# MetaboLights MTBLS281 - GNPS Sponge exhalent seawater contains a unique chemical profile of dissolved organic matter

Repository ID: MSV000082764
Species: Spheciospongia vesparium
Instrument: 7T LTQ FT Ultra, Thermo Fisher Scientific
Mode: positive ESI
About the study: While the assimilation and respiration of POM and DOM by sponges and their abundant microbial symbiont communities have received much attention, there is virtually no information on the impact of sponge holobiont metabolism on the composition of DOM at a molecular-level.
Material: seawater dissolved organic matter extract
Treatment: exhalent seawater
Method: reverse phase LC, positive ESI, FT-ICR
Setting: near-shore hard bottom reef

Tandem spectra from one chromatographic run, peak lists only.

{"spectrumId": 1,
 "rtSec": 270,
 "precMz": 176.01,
 "masses": [157.891, 129.955, 159.102, 147.929, 168.071, 155.026, 131.102, 133.131, 134.021, 147.055, 102.137, 144.029, 116.035, 114.874, 166.955, 132.079, 157.068, 89.045, 148.831, 97.978, 102.988, 111.895],
 "heights": [100, 46, 21, 20, 16, 10, 9, 9, 8, 8, 8, 8, 8, 7, 6, 5, 5, 5, 5, 4, 4, 4]}

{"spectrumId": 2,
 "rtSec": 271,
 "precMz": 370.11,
 "masses": [352.044, 353.067, 351.185, 334.017, 324.094, 326.184, 325.147, 335.121, 310.085, 308.048, 333.091, 307.048, 323.282, 306.102, 309.179, 339.238, 316.113, 305.066, 342.253, 327.163, 258.082, 256.060],
 "heights": [100, 30, 29, 15, 11, 8, 7, 7, 6, 5, 4, 4, 4, 4, 4, 3, 3, 3, 2, 2, 2, 2]}

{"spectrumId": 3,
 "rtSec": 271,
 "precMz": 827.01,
 "masses": [809.070, 808.256, 790.739, 783.414, 348.073, 805.020, 625.263, 764.173, 639.162, 690.162, 612.814, 765.118, 391.385, 796.365, 711.634, 387.231, 679.148, 485.095, 608.158, 751.319, 586.053, 403.994],
 "heights": [100, 88, 71, 28, 25, 25, 22, 20, 17, 17, 16, 15, 14, 14, 14, 13, 13, 13, 12, 12, 12, 12]}

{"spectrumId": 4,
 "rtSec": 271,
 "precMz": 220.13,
 "masses": [202.062, 174.036, 123.928, 178.119, 203.076, 192.032, 176.143, 211.106, 160.168, 175.029, 162.130, 108.140, 188.133, 137.060, 90.045, 146.183, 96.008, 81.953, 205.260, 187.133, 148.883, 177.183],
 "heights": [100, 67, 25, 25, 18, 14, 12, 10, 9, 9, 7, 6, 6, 5, 5, 5, 5, 5, 4, 4, 4, 4]}

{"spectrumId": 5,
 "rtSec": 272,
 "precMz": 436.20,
 "masses": [418.064, 222.119, 418.978, 408.264, 364.157, 436.205, 392.172, 400.997, 390.186, 400.158, 223.077, 304.186, 374.146, 391.107, 409.238, 365.218, 372.211, 393.117, 348.178, 377.163, 346.367, 383.315],
 "heights": [100, 77, 46, 33, 19, 15, 14, 14, 11, 10, 9, 8, 7, 6, 5, 5, 5, 4, 3, 3, 3, 3]}

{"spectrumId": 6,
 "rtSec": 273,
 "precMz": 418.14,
 "masses": [400.062, 400.979, 382.878, 382.049, 372.203, 374.158, 365.114, 357.163, 358.147, 338.172, 399.110, 373.186, 375.151, 340.236, 387.243, 353.929, 329.086, 260.091, 391.364, 285.938, 390.223, 385.691],
 "heights": [100, 73, 34, 22, 12, 10, 8, 6, 6, 5, 5, 5, 4, 4, 4, 3, 3, 3, 3, 3, 3, 3]}

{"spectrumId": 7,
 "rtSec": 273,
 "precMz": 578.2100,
 "masses": [560.052, 561.067, 543.164, 559.307, 516.154, 542.111, 534.190, 498.202, 533.137, 517.992, 514.434, 531.624, 519.110, 482.248, 371.137, 477.993, 334.108, 496.033, 568.571, 361.109, 349.124, 507.029],
 "heights": [100, 46, 26, 23, 18, 14, 12, 11, 10, 9, 8, 8, 7, 6, 5, 5, 4, 4, 4, 4, 4, 4]}

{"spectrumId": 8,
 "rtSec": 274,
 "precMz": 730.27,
 "masses": [712.210, 694.051, 712.833, 658.164, 713.347, 681.935, 686.309, 625.106, 395.154, 709.322, 667.771, 655.187, 473.924, 708.810, 603.625, 668.339, 553.127, 542.109, 682.896, 654.365, 694.976, 685.052],
 "heights": [100, 27, 20, 12, 12, 12, 12, 11, 10, 10, 10, 8, 8, 7, 7, 7, 6, 6, 6, 6, 6, 6]}

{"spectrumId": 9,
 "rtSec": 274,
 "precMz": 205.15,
 "masses": [159.985, 187.163, 176.989, 159.005, 188.115, 163.099, 169.069, 126.837, 149.023, 161.020, 145.160, 190.175, 196.192, 135.134, 161.936, 133.058, 113.152, 148.104, 172.909, 143.040, 174.186, 122.866],
 "heights": [100, 69, 31, 15, 11, 10, 10, 10, 9, 8, 8, 8, 6, 6, 5, 5, 4, 3, 3, 3, 3, 2]}

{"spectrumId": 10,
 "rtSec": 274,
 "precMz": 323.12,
 "masses": [305.117, 306.027, 287.013, 276.997, 279.032, 278.021, 259.110, 261.144, 295.056, 218.052, 262.004, 262.969, 233.010, 292.969],
 "heights": [100, 18, 14, 13, 13, 8, 7, 5, 5, 3, 3, 3, 2, 2]}

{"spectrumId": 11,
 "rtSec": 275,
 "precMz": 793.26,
 "masses": [775.154, 423.246, 776.095, 761.724, 757.295, 774.554, 472.129, 695.302, 630.266, 729.010, 392.998, 352.214, 573.097, 695.912, 700.896, 479.324, 749.166, 638.079, 427.752, 385.175, 731.345, 694.200],
 "heights": [100, 23, 22, 19, 17, 13, 12, 10, 10, 10, 9, 9, 9, 9, 9, 8, 8, 8, 7, 7, 7, 6]}

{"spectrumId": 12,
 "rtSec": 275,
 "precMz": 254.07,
 "masses": [236.057, 101.967, 235.056, 179.863, 87.876, 147.914, 237.096, 161.998, 193.991, 208.103, 209.073, 207.003, 129.951, 192.027, 170.033, 226.063, 218.130, 210.079, 244.063, 212.076, 83.960, 193.061],
 "heights": [100, 47, 44, 32, 19, 19, 18, 18, 15, 13, 12, 11, 9, 8, 8, 8, 7, 7, 6, 6, 6, 5]}

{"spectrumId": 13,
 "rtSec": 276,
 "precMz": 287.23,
 "masses": [268.986, 270.027, 241.018, 242.152, 243.189, 251.140, 226.976, 252.068, 244.230, 207.208, 259.146, 199.062, 255.147, 128.079, 169.180, 231.151, 245.141, 260.085, 189.094, 197.024, 229.249, 216.251],
 "heights": [100, 38, 18, 11, 10, 8, 7, 7, 6, 5, 5, 5, 5, 5, 4, 3, 3, 3, 3, 3, 3, 3]}

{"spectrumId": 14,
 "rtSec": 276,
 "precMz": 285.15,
 "masses": [267.089, 239.126, 266.158, 268.121, 249.153, 214.941, 257.134, 241.231, 240.003, 213.050, 225.076, 197.013, 185.041, 223.253, 194.989, 243.081, 276.152, 199.148, 193.140, 224.174, 221.131, 203.047],
 "heights": [100, 25, 24, 20, 13, 10, 10, 10, 9, 6, 6, 6, 5, 4, 4, 4, 4, 3, 3, 3, 3, 3]}

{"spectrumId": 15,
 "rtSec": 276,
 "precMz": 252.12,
 "masses": [234.109, 233.114, 235.033, 205.999, 172.172, 208.099, 192.086, 224.015, 216.174, 210.084, 207.074, 243.140, 164.102, 182.221, 204.965, 175.163, 190.991, 209.205, 193.097],
 "heights": [100, 12, 9, 9, 7, 6, 5, 5, 5, 4, 4, 3, 2, 2, 2, 2, 2, 2, 2]}

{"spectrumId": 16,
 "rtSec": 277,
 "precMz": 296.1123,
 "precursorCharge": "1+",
 "masses": [232.044, 278.069, 249.998, 277.185, 279.035, 251.993, 234.043, 260.071, 236.151, 251.170, 268.190, 235.140, 249.180, 233.136, 223.083, 237.002, 222.070, 193.957, 180.211, 254.139, 191.977, 287.176],
 "heights": [100, 89, 59, 28, 18, 13, 8, 8, 8, 7, 7, 6, 6, 3, 3, 3, 3, 3, 3, 3, 3, 3]}

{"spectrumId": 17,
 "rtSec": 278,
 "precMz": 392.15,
 "masses": [374.042, 375.020, 348.177, 356.059, 356.917, 346.123, 330.041, 328.125, 332.053, 382.651, 347.136, 149.036, 364.293, 333.205, 309.987, 349.070, 313.179, 338.908, 331.237, 308.990, 234.200, 260.217],
 "heights": [100, 42, 19, 14, 13, 11, 10, 7, 5, 5, 4, 4, 3, 3, 3, 3, 3, 3, 2, 2, 2, 2]}

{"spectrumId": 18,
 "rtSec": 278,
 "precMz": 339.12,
 "masses": [321.112, 321.995, 293.078, 295.067, 303.010, 320.295, 294.001, 277.122, 279.067, 251.176, 275.117, 304.033, 280.139, 278.035, 285.071],
 "heights": [100, 24, 16, 11, 10, 6, 6, 5, 5, 3, 3, 3, 3, 3, 2]}

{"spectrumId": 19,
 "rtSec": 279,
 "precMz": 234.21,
 "masses": [174.113, 215.970, 156.012, 217.005, 192.182, 188.041, 206.052, 157.990, 219.136, 190.047],
 "heights": [100, 24, 14, 8, 5, 4, 4, 2, 2, 2]}

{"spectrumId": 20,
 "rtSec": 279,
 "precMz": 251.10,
 "masses": [233.051, 171.150, 232.169, 204.960, 234.140, 207.040, 191.096, 206.195, 214.992, 190.056, 204.120, 151.979, 222.128, 188.032, 209.104, 223.186, 189.057, 193.191, 192.104, 221.139, 162.053, 214.101],
 "heights": [100, 52, 27, 14, 12, 8, 7, 7, 6, 4, 4, 3, 3, 3, 3, 3, 3, 3, 3, 3, 3, 2]}

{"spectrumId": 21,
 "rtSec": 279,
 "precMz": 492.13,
 "masses": [474.113, 475.070, 456.903, 448.179, 455.938, 438.149, 446.186, 438.995, 430.249, 428.062, 473.270, 447.027, 431.272, 343.205, 483.926, 394.458, 412.151, 433.095, 483.038, 321.046, 361.280, 369.286],
 "heights": [100, 45, 32, 15, 12, 9, 8, 6, 5, 5, 4, 3, 3, 3, 3, 3, 2, 2, 2, 2, 2, 2]}

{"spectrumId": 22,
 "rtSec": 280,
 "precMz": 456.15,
 "masses": [438.054, 438.983, 437.133, 420.038, 421.103, 410.212, 419.178, 411.248, 394.066, 403.125, 412.204, 402.042, 393.190, 376.025, 392.005, 373.818, 396.057, 368.226, 428.145, 436.195, 423.924, 331.204],
 "heights": [100, 47, 44, 24, 19, 14, 9, 9, 8, 8, 7, 5, 5, 4, 4, 4, 4, 4, 3, 3, 3, 3]}

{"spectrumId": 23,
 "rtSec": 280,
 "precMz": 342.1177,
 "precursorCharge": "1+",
 "masses": [323.983, 325.042, 306.202, 298.092, 296.039, 282.083, 297.154, 307.093, 323.187, 280.065, 262.135, 314.066, 283.137, 278.030, 242.085, 252.100, 267.925],
 "heights": [100, 23, 13, 11, 9, 6, 6, 5, 5, 4, 4, 4, 4, 3, 3, 2, 2]}

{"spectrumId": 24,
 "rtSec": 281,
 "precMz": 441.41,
 "masses": [423.033, 423.977, 404.970, 395.136, 397.249, 406.112, 396.182, 379.069, 380.045, 398.098, 413.137, 352.116, 360.828, 432.160, 377.059, 388.179],
 "heights": [100, 51, 18, 11, 10, 7, 7, 5, 4, 3, 3, 3, 2, 2, 2, 2]}

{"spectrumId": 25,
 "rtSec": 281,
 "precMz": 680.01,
 "masses": [662.221, 661.167, 644.052, 636.270, 618.108, 634.979, 642.885, 663.085, 545.959, 244.157, 581.509, 503.452, 554.203, 564.013, 357.940, 616.046, 634.127, 652.172, 543.232, 560.226, 557.229, 237.048],
 "heights": [100, 80, 30, 27, 18, 17, 13, 11, 10, 9, 9, 9, 8, 8, 7, 7, 7, 7, 7, 6, 6, 6]}

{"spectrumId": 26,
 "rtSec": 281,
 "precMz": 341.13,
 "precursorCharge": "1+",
 "masses": [323.093, 324.126, 322.192, 294.982, 304.976, 297.162, 281.096, 296.093, 279.088, 313.111, 277.065, 279.961, 269.208, 306.319, 309.147],
 "heights": [100, 23, 17, 14, 13, 9, 7, 6, 5, 4, 3, 2, 2, 2, 2]}

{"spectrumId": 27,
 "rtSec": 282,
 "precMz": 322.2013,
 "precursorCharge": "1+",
 "masses": [192.062, 322.200, 304.183, 294.171, 122.994, 305.027, 122.008, 276.194, 136.005, 286.148, 278.129, 210.182, 191.088, 260.223, 287.053, 277.040, 279.148, 207.959, 108.033, 280.221, 133.892, 258.059],
 "heights": [100, 83, 82, 20, 17, 17, 14, 12, 6, 6, 6, 5, 5, 4, 4, 4, 3, 3, 3, 2, 2, 2]}

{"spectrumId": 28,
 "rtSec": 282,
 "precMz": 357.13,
 "masses": [339.079, 340.060, 321.125, 338.211, 282.162, 311.042, 313.087, 283.234, 295.126, 314.204, 320.214, 312.054, 297.203, 310.067, 278.109, 329.168, 226.262, 294.130, 326.162, 277.100, 303.043, 254.120],
 "heights": [100, 31, 24, 22, 21, 15, 10, 4, 4, 4, 4, 4, 4, 3, 3, 3, 3, 3, 2, 2, 2, 2]}

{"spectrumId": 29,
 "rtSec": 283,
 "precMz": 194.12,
 "masses": [149.004, 175.976, 176.941, 138.166, 135.048, 152.011, 153.006, 165.952, 148.042, 167.087, 184.794, 150.023, 112.018, 121.084, 162.795, 151.139, 134.168, 110.018, 165.139, 147.087, 84.048, 137.092],
 "heights": [100, 89, 28, 20, 18, 16, 15, 14, 13, 7, 7, 6, 5, 4, 4, 4, 4, 4, 3, 3, 2, 2]}

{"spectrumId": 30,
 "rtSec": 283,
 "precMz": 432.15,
 "masses": [414.160, 415.003, 396.972, 388.093, 396.212, 386.106, 423.360, 378.899, 413.155, 387.166, 368.950, 372.074, 401.191, 361.209, 370.031, 351.141, 404.159, 368.100, 400.196, 373.148, 385.303, 402.320],
 "heights": [100, 83, 43, 20, 19, 15, 12, 10, 9, 8, 7, 5, 5, 4, 4, 4, 4, 4, 3, 3, 3, 3]}

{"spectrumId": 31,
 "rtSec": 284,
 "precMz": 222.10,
 "masses": [148.028, 204.027, 101.995, 87.954, 129.935, 179.989, 176.040, 147.004, 116.002, 161.961, 164.067, 194.200, 207.183, 177.985, 205.183, 157.960, 203.157],
 "heights": [100, 37, 16, 10, 9, 7, 5, 4, 4, 4, 3, 3, 3, 3, 2, 2, 2]}

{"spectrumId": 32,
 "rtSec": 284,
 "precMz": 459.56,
 "masses": [441.027, 442.011, 424.000, 414.166, 423.056, 442.939, 415.148, 413.026, 397.064, 424.866, 416.321, 406.089, 380.056, 427.073, 399.091, 431.151, 405.116, 450.031, 396.159, 398.048, 361.239, 312.956],
 "heights": [100, 85, 31, 18, 18, 15, 14, 14, 10, 10, 10, 7, 6, 6, 5, 5, 5, 4, 4, 4, 4, 3]}

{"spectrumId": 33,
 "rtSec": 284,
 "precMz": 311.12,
 "masses": [293.090, 267.121, 294.069, 274.909, 265.054, 249.137, 266.024, 251.186, 250.178, 283.208, 252.082, 279.208, 276.038, 239.290, 257.055],
 "heights": [100, 18, 17, 12, 11, 5, 4, 4, 4, 4, 3, 3, 3, 2, 2]}

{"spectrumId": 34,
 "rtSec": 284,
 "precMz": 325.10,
 "masses": [307.046, 268.056, 269.172, 308.001, 279.129, 289.049, 281.263, 297.150, 265.095, 263.035, 315.953, 212.163, 280.035, 261.018, 266.102, 294.095, 251.026, 264.047, 261.994, 271.194],
 "heights": [100, 83, 38, 31, 11, 10, 8, 7, 6, 5, 3, 3, 3, 3, 3, 3, 2, 2, 2, 2]}

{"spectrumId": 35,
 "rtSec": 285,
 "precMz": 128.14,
 "masses": [110.908, 82.916, 101.024, 109.987, 99.929, 71.945, 86.001, 82.010, 54.994, 58.947],
 "heights": [100, 63, 14, 13, 11, 8, 6, 3, 3, 2]}

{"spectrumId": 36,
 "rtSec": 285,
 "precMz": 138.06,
 "masses": [95.881, 119.960, 121.042, 109.972, 110.932, 96.962, 82.023, 68.997, 95.064, 123.069, 108.978, 78.905, 92.949, 116.945, 105.031, 97.894, 83.029, 56.025],
 "heights": [100, 84, 68, 59, 45, 33, 27, 11, 10, 9, 7, 7, 5, 5, 3, 3, 3, 2]}

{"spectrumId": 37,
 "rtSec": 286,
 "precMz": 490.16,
 "masses": [472.136, 472.957, 454.933, 471.258, 454.117, 445.053, 436.887, 446.245, 444.127, 428.147, 357.160, 453.260, 429.084, 481.457, 431.325, 447.088, 392.214, 409.028, 427.033, 407.945, 449.112, 436.145],
 "heights": [100, 62, 34, 28, 14, 13, 12, 12, 9, 8, 7, 7, 6, 5, 4, 3, 3, 3, 3, 3, 3, 2]}

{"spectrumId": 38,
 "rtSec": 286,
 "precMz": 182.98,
 "masses": [141.855, 164.991, 123.940, 166.027, 122.978, 155.001, 141.119, 137.078, 132.943, 163.988, 137.864, 174.215, 150.935, 94.998, 125.124, 127.018, 111.061, 110.058, 139.021, 104.881, 162.826],
 "heights": [100, 70, 30, 25, 13, 12, 11, 9, 7, 7, 5, 5, 4, 3, 3, 3, 3, 3, 3, 2, 2]}

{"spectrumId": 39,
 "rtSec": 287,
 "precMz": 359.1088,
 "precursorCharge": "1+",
 "masses": [341.120, 342.040, 340.168, 323.104, 315.206, 313.092, 324.064, 304.935, 314.035, 322.193, 298.123, 297.234, 312.160, 270.064, 330.129, 295.894, 316.154, 287.108, 278.996, 285.072, 331.146, 242.119],
 "heights": [100, 34, 21, 13, 9, 9, 8, 6, 6, 5, 5, 4, 4, 4, 4, 4, 4, 3, 3, 3, 3, 3]}

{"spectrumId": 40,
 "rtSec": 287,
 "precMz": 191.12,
 "masses": [172.949, 149.824, 174.043, 163.006, 149.044, 145.008, 146.040, 147.090, 155.080, 164.091, 80.990, 182.819, 122.151, 121.100, 135.070, 182.180, 130.907, 147.942, 94.998, 158.853, 132.144, 129.979],
 "heights": [100, 87, 52, 30, 23, 23, 19, 17, 10, 10, 9, 8, 7, 6, 6, 6, 5, 5, 5, 5, 5, 4]}

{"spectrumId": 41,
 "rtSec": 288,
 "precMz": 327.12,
 "masses": [309.036, 309.978, 281.072, 290.945, 265.037, 283.147, 267.236, 292.055, 299.199, 270.246, 282.077],
 "heights": [100, 17, 15, 9, 5, 5, 3, 3, 2, 2, 2]}

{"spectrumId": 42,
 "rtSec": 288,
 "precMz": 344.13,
 "masses": [326.026, 327.110, 308.078, 325.225, 298.112, 309.204, 300.268, 334.760, 299.090, 256.094, 282.199, 316.161, 284.106, 281.089, 264.145, 282.887, 301.209, 246.104, 255.019, 257.194, 270.195, 280.064],
 "heights": [100, 36, 17, 15, 14, 10, 10, 8, 8, 7, 5, 5, 4, 4, 4, 3, 3, 3, 3, 3, 3, 2]}

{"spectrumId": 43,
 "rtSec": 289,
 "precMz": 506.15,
 "masses": [488.103, 488.991, 470.986, 462.187, 470.301, 452.864, 459.882, 446.319, 487.218, 469.182, 435.095, 426.141, 445.009, 469.755, 460.736, 400.061, 443.306, 338.290, 424.985, 497.449, 478.231, 442.131],
 "heights": [100, 40, 23, 16, 14, 14, 9, 5, 5, 5, 4, 4, 4, 3, 3, 3, 3, 3, 3, 3, 3, 3]}

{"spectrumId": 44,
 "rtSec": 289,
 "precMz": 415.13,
 "masses": [396.993, 398.045, 378.835, 369.024, 371.271, 370.118, 396.139, 380.177, 353.078, 372.187, 383.131, 354.123, 352.221, 360.991, 351.140, 405.914, 355.892, 355.249, 327.132, 311.182, 393.114, 387.413],
 "heights": [100, 30, 14, 13, 13, 9, 8, 7, 6, 5, 4, 4, 4, 4, 4, 3, 3, 3, 2, 2, 2, 2]}

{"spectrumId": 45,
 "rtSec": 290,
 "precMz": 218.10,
 "masses": [200.013, 167.920, 203.053, 185.965, 190.164, 201.164, 176.025, 158.102, 172.023, 173.026, 174.007, 130.038, 174.979, 177.005, 125.938, 160.019, 146.155, 182.009, 188.034, 141.124, 134.100, 137.995],
 "heights": [100, 60, 57, 51, 36, 30, 27, 18, 17, 16, 14, 13, 11, 11, 11, 10, 9, 8, 8, 8, 6, 6]}

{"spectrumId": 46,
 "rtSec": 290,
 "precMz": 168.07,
 "masses": [125.984, 149.888, 150.971, 139.904, 138.048, 124.086, 111.982, 98.091, 124.964, 126.875, 122.042, 96.104, 110.001, 107.900, 123.117, 135.957, 111.065, 140.891],
 "heights": [100, 56, 33, 19, 15, 13, 12, 11, 8, 8, 8, 5, 5, 3, 3, 3, 2, 2]}

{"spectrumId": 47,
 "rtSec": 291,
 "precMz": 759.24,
 "masses": [740.850, 741.729, 715.178, 530.778, 723.557, 503.178, 706.816, 454.534, 712.936, 677.061, 550.070, 716.260, 698.941, 432.070, 697.299, 403.177, 338.377, 572.039, 418.027, 536.835, 562.214, 705.066],
 "heights": [100, 81, 27, 22, 19, 17, 15, 13, 13, 13, 13, 13, 12, 11, 11, 11, 10, 10, 10, 9, 9, 9]}

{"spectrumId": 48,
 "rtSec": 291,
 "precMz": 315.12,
 "masses": [296.932, 298.070, 279.047, 271.168, 269.037, 287.081, 241.073, 270.095, 253.014, 296.235, 250.977, 255.041, 256.194, 283.133, 235.043, 272.014, 280.131, 184.999, 257.299, 243.942, 223.201, 227.138],
 "heights": [100, 22, 18, 12, 9, 9, 9, 6, 5, 5, 4, 4, 3, 3, 3, 3, 3, 3, 3, 2, 2, 2]}

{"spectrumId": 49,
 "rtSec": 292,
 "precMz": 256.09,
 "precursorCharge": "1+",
 "masses": [149.997, 181.975, 101.974, 238.079, 237.073, 102.925, 179.980, 222.072, 239.146, 223.047, 164.020, 83.884, 220.187, 75.886, 212.109, 210.062, 196.108, 211.007, 228.045, 181.029, 169.907, 213.901],
 "heights": [100, 91, 52, 43, 14, 11, 10, 7, 7, 6, 6, 5, 5, 4, 4, 4, 4, 4, 4, 4, 3, 3]}

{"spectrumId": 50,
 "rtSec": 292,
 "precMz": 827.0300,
 "masses": [807.956, 809.437, 808.805, 782.353, 790.234, 393.210, 781.334, 770.818, 765.301, 727.389, 791.290, 695.057, 535.189, 785.416, 422.174, 796.644, 765.917, 491.134, 709.146, 537.163, 617.199, 591.576],
 "heights": [100, 87, 85, 70, 58, 43, 36, 36, 34, 32, 29, 25, 25, 25, 19, 19, 17, 16, 16, 16, 16, 15]}

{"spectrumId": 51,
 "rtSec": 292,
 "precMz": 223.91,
 "masses": [149.960, 205.070, 206.063, 149.076, 147.990, 162.981, 177.965, 176.997, 206.963, 179.068, 75.892, 164.995, 180.028, 164.051, 182.021, 195.198, 182.924, 181.128, 102.032, 166.107, 196.051, 194.164],
 "heights": [100, 69, 52, 20, 15, 14, 11, 11, 9, 8, 7, 6, 6, 5, 4, 4, 3, 3, 3, 3, 3, 3]}

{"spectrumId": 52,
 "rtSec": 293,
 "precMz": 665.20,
 "masses": [647.085, 648.086, 620.673, 621.406, 629.081, 629.766, 604.252, 630.308, 508.823, 603.244, 519.537, 374.192, 575.070, 605.260, 485.397, 624.638, 623.318, 637.088, 561.180, 452.550, 393.083, 602.328],
 "heights": [100, 30, 19, 12, 12, 11, 9, 8, 8, 7, 6, 6, 6, 6, 5, 5, 5, 5, 5, 4, 4, 4]}

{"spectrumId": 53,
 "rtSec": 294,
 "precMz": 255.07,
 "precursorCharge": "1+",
 "masses": [102.000, 179.906, 237.011, 236.045, 222.070, 161.994, 103.031, 83.935, 129.984, 180.996, 148.015, 211.969, 170.065, 163.026, 114.080, 176.038],
 "heights": [100, 39, 16, 16, 15, 14, 11, 9, 9, 7, 4, 4, 3, 3, 2, 2]}

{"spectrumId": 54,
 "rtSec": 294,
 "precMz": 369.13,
 "masses": [351.091, 350.179, 352.095, 333.081, 323.086, 325.156, 307.118, 324.192, 309.087, 305.120, 341.107, 332.275, 311.031, 322.129, 340.060, 310.173, 282.114, 308.190, 326.135, 290.166, 289.111, 306.149],
 "heights": [100, 26, 19, 12, 9, 7, 6, 5, 4, 3, 3, 3, 3, 3, 3, 2, 2, 2, 2, 2, 2, 2]}

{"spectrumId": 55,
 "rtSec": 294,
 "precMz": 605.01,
 "masses": [587.055, 586.096, 587.993, 568.954, 560.441, 569.821, 561.255, 533.293, 543.223, 559.094, 559.918, 567.972, 523.151, 595.918, 430.248, 508.856, 520.685, 541.962, 540.687, 533.884, 517.255, 506.061],
 "heights": [100, 44, 29, 22, 18, 13, 11, 11, 10, 9, 9, 8, 7, 6, 6, 5, 5, 5, 4, 4, 4, 3]}

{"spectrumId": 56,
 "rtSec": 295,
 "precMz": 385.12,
 "masses": [367.067, 368.141, 349.173, 339.139, 341.064, 323.204, 340.130, 348.665, 320.946, 331.137, 338.053, 356.999, 325.054, 350.096, 305.284, 253.243],
 "heights": [100, 21, 11, 10, 9, 6, 5, 4, 4, 3, 3, 3, 3, 3, 2, 2]}

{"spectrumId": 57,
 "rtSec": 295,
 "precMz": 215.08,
 "masses": [200.015, 196.964, 187.048, 167.988, 168.961, 196.126, 170.940, 173.085, 137.070, 155.073, 179.083, 113.839, 205.955, 155.902, 170.038, 145.158, 141.089, 174.030, 141.879, 171.970, 165.049, 143.146],
 "heights": [100, 77, 24, 24, 17, 12, 12, 9, 9, 9, 7, 7, 6, 5, 5, 5, 4, 4, 4, 3, 3, 3]}

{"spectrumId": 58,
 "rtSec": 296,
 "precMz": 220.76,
 "masses": [203.023, 202.104, 177.043, 174.957, 193.055, 177.952, 174.101, 179.103, 164.113, 191.958, 204.120, 162.096, 191.012, 176.137, 205.091, 212.213, 163.122, 161.105, 185.055, 146.058, 160.077, 147.024],
 "heights": [100, 42, 17, 15, 14, 12, 10, 9, 9, 9, 6, 6, 5, 5, 5, 4, 4, 4, 4, 4, 4, 4]}

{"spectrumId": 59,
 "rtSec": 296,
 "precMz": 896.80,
 "masses": [878.093, 860.105, 756.056, 488.467, 774.858, 704.574, 486.080, 570.141, 870.410, 823.120, 461.083, 790.007, 554.073, 824.727, 708.067, 621.095, 522.325, 833.167, 879.234, 559.481, 455.970, 466.487],
 "heights": [100, 56, 40, 24, 24, 22, 22, 20, 20, 20, 18, 16, 15, 14, 14, 14, 13, 13, 13, 13, 13, 12]}

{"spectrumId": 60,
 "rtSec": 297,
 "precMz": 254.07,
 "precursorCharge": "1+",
 "masses": [101.967, 179.971, 236.092, 161.958, 83.948, 130.005, 169.990, 147.978, 211.863, 235.106, 176.008, 157.999],
 "heights": [100, 41, 19, 13, 11, 9, 5, 4, 4, 3, 3, 2]}

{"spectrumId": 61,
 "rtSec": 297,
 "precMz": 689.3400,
 "masses": [671.149, 672.043, 653.131, 629.339, 636.059, 645.297, 654.312, 615.575, 468.346, 365.163, 644.146, 609.188, 564.417, 419.245, 341.979, 670.291, 568.533, 589.881, 634.713, 607.895, 630.308, 643.497],
 "heights": [100, 46, 35, 17, 16, 16, 14, 12, 11, 10, 9, 9, 9, 9, 8, 8, 7, 7, 7, 7, 6, 6]}

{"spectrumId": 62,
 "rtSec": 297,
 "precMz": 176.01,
 "masses": [157.999, 129.970, 158.967, 147.999, 101.911, 89.087, 133.038, 157.062, 131.934, 144.189, 168.098, 105.085, 115.873, 149.050, 142.955, 125.889, 100.961, 139.828, 135.007, 86.990, 115.040, 122.983],
 "heights": [100, 43, 35, 30, 19, 14, 10, 10, 10, 9, 6, 6, 6, 5, 4, 4, 4, 4, 4, 4, 3, 3]}

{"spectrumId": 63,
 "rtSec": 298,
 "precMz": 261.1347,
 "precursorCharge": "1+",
 "masses": [244.059, 243.037, 218.996, 215.018, 217.133, 218.095, 156.111, 242.150, 252.092, 200.981, 233.039],
 "heights": [100, 17, 15, 11, 5, 2, 2, 2, 2, 2, 2]}
